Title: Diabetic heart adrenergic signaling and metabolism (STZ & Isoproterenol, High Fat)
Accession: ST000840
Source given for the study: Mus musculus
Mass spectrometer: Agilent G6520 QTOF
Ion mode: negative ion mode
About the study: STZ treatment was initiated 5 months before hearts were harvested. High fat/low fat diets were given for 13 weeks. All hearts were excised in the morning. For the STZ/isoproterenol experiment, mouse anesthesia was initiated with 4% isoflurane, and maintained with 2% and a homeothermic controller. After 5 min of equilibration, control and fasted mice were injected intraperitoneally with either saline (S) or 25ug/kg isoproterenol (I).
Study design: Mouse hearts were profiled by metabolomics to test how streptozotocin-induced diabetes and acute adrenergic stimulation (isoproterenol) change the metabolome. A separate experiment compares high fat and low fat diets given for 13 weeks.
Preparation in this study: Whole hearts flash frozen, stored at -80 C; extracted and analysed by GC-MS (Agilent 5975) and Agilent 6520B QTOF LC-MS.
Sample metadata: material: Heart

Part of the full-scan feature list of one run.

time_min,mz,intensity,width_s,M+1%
5.23,336.881,1.0e3,48,-
5.23,290.042,8.8e2,14,-
5.23,600.213,7.1e2,24,-
5.24,330.900,8.0e2,42,-
5.24,444.117,7.6e2,7,-
5.26,195.894,8.6e2,25,-
5.26,330.960,7.2e2,6,-
5.28,291.081,8.6e2,28,-
5.28,199.792,7.0e2,67,-
5.31,227.186,7.2e2,52,-
5.33,176.889,9.7e2,29,-
5.33,347.072,8.3e2,34,-
5.33,188.925,7.7e2,23,-
5.33,329.078,7.4e2,17,-
5.36,290.045,8.2e2,32,-
5.41,600.208,8.8e2,89,42
5.41,156.938,7.6e2,54,-
5.42,326.014,8.5e2,60,-
5.42,330.907,7.7e2,8,-
5.42,515.254,7.7e2,31,-
5.44,329.268,1.1e3,11,-
5.44,336.877,9.6e2,6,-
5.49,638.181,7.1e2,117,-
5.49,230.972,7.1e2,16,-
5.51,257.908,8.3e2,44,-
5.52,234.909,1.2e3,107,-
5.52,1004.963,9.3e2,19,-
5.56,212.070,8.9e2,29,-
5.57,198.942,9.1e2,31,-
5.57,259.908,8.7e2,7,-
5.57,318.132,7.5e2,38,-
5.61,176.890,9.8e2,9,-
5.62,196.890,9.9e2,32,-
5.62,195.892,9.2e2,31,-
5.62,272.086,7.8e2,16,-
5.62,280.965,7.4e2,18,-
5.64,345.074,1.3e3,12,-
5.66,1017.917,7.6e2,26,-
5.69,234.984,1.1e3,112,-
5.71,345.070,1.4e3,33,-
5.71,466.112,7.2e2,13,-
5.74,284.250,8.3e2,27,-
5.74,330.954,8.1e2,19,-
5.74,938.961,7.5e2,6,-
5.74,199.792,7.4e2,67,-
5.74,230.969,7.2e2,13,-
5.76,1004.971,7.4e2,138,-
5.77,261.041,1.1e3,60,-
5.77,265.014,1.0e3,19,-
5.81,120.028,1.1e3,89,-
5.81,600.207,9.1e2,35,-
5.81,286.080,7.5e2,7,-
5.86,329.075,9.2e2,23,-
5.86,444.112,8.7e2,20,-
5.87,332.252,1.1e3,95,-
5.87,318.129,7.2e2,13,-
5.89,110.992,8.6e2,18,-
5.89,248.030,8.2e2,10,-
5.92,272.087,7.1e2,10,-
5.94,330.901,8.5e2,14,-
5.94,248.033,8.2e2,48,-
5.94,286.086,8.2e2,13,-
5.97,209.055,9.0e2,84,-
6.02,173.945,8.4e2,28,-
6.04,347.070,8.7e2,7,-
6.07,276.032,9.6e2,10,-
6.09,176.888,1.0e3,10,-
6.12,230.971,7.4e2,10,-
6.14,262.992,1.0e3,37,-
6.15,261.041,9.6e2,25,-
6.17,465.119,1.0e3,4,-
6.19,466.108,8.2e2,8,-
6.19,234.911,8.2e2,11,-
6.20,407.140,7.5e2,11,-
6.20,227.187,7.5e2,26,-
6.22,336.880,9.6e2,23,-
6.24,174.943,8.9e2,47,-
6.25,330.901,9.3e2,17,-
6.27,156.938,7.8e2,25,-
6.30,176.971,1.0e3,31,-
6.32,265.013,1.3e3,29,-
6.32,347.069,8.7e2,13,-
6.32,330.905,7.9e2,18,-
6.32,326.015,7.7e2,11,-
6.32,250.969,7.4e2,26,-
6.32,134.961,7.3e2,38,-
6.34,195.894,1.2e3,90,-
6.39,234.908,1.1e3,33,-
6.39,336.881,8.7e2,123,-
6.40,196.890,8.9e2,22,-
6.40,329.075,7.8e2,10,-
6.40,407.133,7.4e2,16,-
6.42,465.114,1.2e3,14,42
6.45,380.958,7.2e2,21,-
6.47,330.955,8.1e2,18,-
6.49,984.949,9.0e2,14,-
6.49,600.208,7.9e2,55,-
6.52,422.209,8.6e2,39,-
6.52,230.971,7.6e2,21,-
6.54,444.110,1.0e3,12,-
6.54,198.942,8.7e2,204,-
6.54,212.069,7.6e2,48,-
6.54,316.865,7.0e2,43,-
6.55,176.888,1.2e3,40,-
6.55,192.058,8.8e2,36,-
6.55,272.086,8.6e2,9,-
6.60,312.891,1.1e3,116,-
6.60,444.115,1.0e3,45,-
6.62,329.271,9.8e2,69,-
6.62,329.074,8.7e2,11,-
6.62,256.221,7.2e2,47,-
6.64,262.990,1.0e3,8,-
6.64,195.892,9.9e2,11,-
6.65,347.070,9.1e2,21,-
6.68,199.793,8.6e2,35,-
6.70,330.903,8.6e2,21,-
6.70,176.973,8.5e2,14,-
6.72,638.180,7.5e2,19,-
6.73,636.183,1.3e3,162,-
6.73,711.909,9.7e2,249,-
6.75,132.859,8.4e2,15,-
6.77,829.252,7.4e2,101,-
6.78,407.137,8.9e2,44,-
6.78,212.067,8.8e2,12,-
6.80,176.885,1.0e3,11,-
6.80,284.252,7.1e2,50,-
6.82,209.056,1.1e3,19,-
6.82,196.892,1.0e3,101,-
6.82,265.012,9.3e2,23,-
6.83,288.054,7.2e2,8,-
6.87,262.994,9.7e2,10,-
6.87,214.901,8.4e2,15,-
6.88,339.016,1.0e3,110,-
6.90,120.028,9.5e2,71,-
6.90,272.089,8.0e2,15,-
6.92,272.867,1.2e3,28,-
6.93,234.908,1.1e3,30,-
6.93,173.946,7.7e2,25,-
6.95,380.957,8.0e2,13,-
6.97,367.230,1.2e3,7,-
6.98,345.075,1.3e3,14,-
6.98,291.082,9.1e2,32,-
7.00,174.050,9.3e2,9,-
7.00,253.005,7.9e2,50,-
7.00,314.888,7.2e2,11,-
7.02,392.274,1.2e3,11,-
7.02,257.909,8.6e2,46,-
7.02,102.970,7.3e2,14,-
7.05,176.885,1.3e3,42,-
7.07,312.893,9.9e2,21,-
7.08,444.117,8.6e2,10,-
7.10,234.984,1.0e3,38,-
7.10,209.053,8.3e2,18,-
7.12,392.269,1.3e3,32,-
7.12,938.953,9.2e2,221,-
7.15,261.041,1.3e3,66,-
7.15,330.903,8.5e2,20,-
7.15,212.069,8.3e2,26,-
7.17,284.250,8.4e2,9,-
7.18,519.087,1.1e3,70,-
7.18,329.268,1.0e3,69,-
7.18,521.084,7.1e2,56,-
7.20,262.991,1.0e3,11,-
7.20,600.209,7.9e2,100,-
7.22,272.090,7.1e2,16,-
7.22,347.070,7.0e2,9,-
7.23,202.042,7.8e2,65,-
7.23,638.179,7.8e2,38,-
7.28,829.241,7.0e2,8,-
7.30,199.791,7.7e2,24,-
7.31,330.959,9.5e2,30,-
7.38,444.110,1.2e3,26,-
7.38,276.035,9.1e2,77,-
7.41,312.890,9.9e2,106,31
7.41,519.082,9.8e2,11,-
7.41,262.989,7.9e2,10,-
7.41,272.086,7.3e2,12,-
7.43,174.943,9.4e2,63,-
7.43,130.984,8.8e2,19,-
7.43,347.069,8.3e2,14,-
7.48,212.068,7.9e2,26,-
7.50,132.858,1.0e3,59,-
7.50,212.065,7.8e2,12,-
7.51,176.970,1.0e3,15,-
7.53,248.031,9.6e2,108,-
7.53,286.087,8.1e2,14,-
7.53,336.877,7.6e2,14,-
7.55,444.114,1.2e3,29,-
7.55,152.928,7.7e2,16,-
7.56,280.968,7.7e2,35,-
7.58,392.270,1.1e3,131,-
7.58,316.861,7.3e2,12,-
7.60,272.867,1.3e3,127,-
7.60,407.140,7.6e2,18,-
7.61,326.015,9.3e2,86,-
7.63,234.987,1.0e3,7,-
7.63,380.956,9.2e2,31,-
7.65,367.224,1.3e3,125,-
7.65,272.088,8.5e2,54,-
7.66,172.820,7.1e2,30,-
